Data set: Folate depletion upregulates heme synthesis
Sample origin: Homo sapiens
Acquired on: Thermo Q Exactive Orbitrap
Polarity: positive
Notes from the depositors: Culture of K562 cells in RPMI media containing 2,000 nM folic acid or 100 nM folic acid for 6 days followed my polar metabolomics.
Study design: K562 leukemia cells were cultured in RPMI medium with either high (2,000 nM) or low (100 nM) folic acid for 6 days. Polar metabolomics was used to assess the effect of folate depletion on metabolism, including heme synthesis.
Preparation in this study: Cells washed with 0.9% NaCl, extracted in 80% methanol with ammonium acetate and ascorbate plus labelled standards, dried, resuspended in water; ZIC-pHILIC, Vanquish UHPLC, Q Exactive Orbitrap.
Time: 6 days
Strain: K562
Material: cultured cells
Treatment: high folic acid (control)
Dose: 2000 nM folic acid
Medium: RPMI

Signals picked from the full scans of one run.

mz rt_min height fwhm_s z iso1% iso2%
251.066 6.93 1.4e5 20 - - -
323.145 6.93 1.3e5 15 - - -
424.109 6.93 1.2e5 20 - - -
446.130 6.97 5.9e5 13 - - -
228.196 6.97 4.8e5 216 - - -
277.199 6.97 4.0e5 169 - - -
146.027 6.97 3.4e5 33 - - -
356.218 6.97 3.2e5 13 - - -
118.082 6.97 2.8e5 13 - - -
399.145 6.97 2.6e5 20 - - -
367.087 6.97 2.0e5 11 - - -
236.059 6.97 2.0e5 13 - - -
90.092 6.97 1.9e5 20 - - -
190.083 6.97 1.8e5 17 - - -
338.342 6.97 1.7e5 35 - - -
256.093 6.97 1.3e5 13 - - -
331.077 6.97 1.3e5 20 - - -
196.072 6.97 1.3e5 13 - - -
119.086 6.97 1.2e5 30 - - -
179.107 6.97 1.1e5 24 - - -
536.166 6.97 1.1e5 20 - - -
194.066 6.97 1.1e5 11 - - -
350.108 6.97 1.1e5 17 - - -
77.091 7.01 8.8e5 13 - - -
125.035 7.01 5.1e5 17 - - -
272.088 7.01 4.8e5 15 - - -
200.103 7.01 3.6e5 28 - - -
211.012 7.01 2.8e5 15 - - -
315.174 7.01 2.7e5 160 - - -
221.056 7.01 1.7e5 13 - - -
288.203 7.01 1.7e5 22 - - -
411.286 7.01 1.5e5 11 - - -
406.039 7.01 1.5e5 11 - - -
274.092 7.01 1.5e5 24 - - -
359.061 7.01 1.2e5 11 - - -
376.161 7.01 1.1e5 9 - - -
734.568 7.01 1.0e5 22 - - -
357.114 7.01 1.0e5 20 - - -
118.050 7.04 9.0e5 15 - - -
384.056 7.04 7.0e5 17 1 21 -
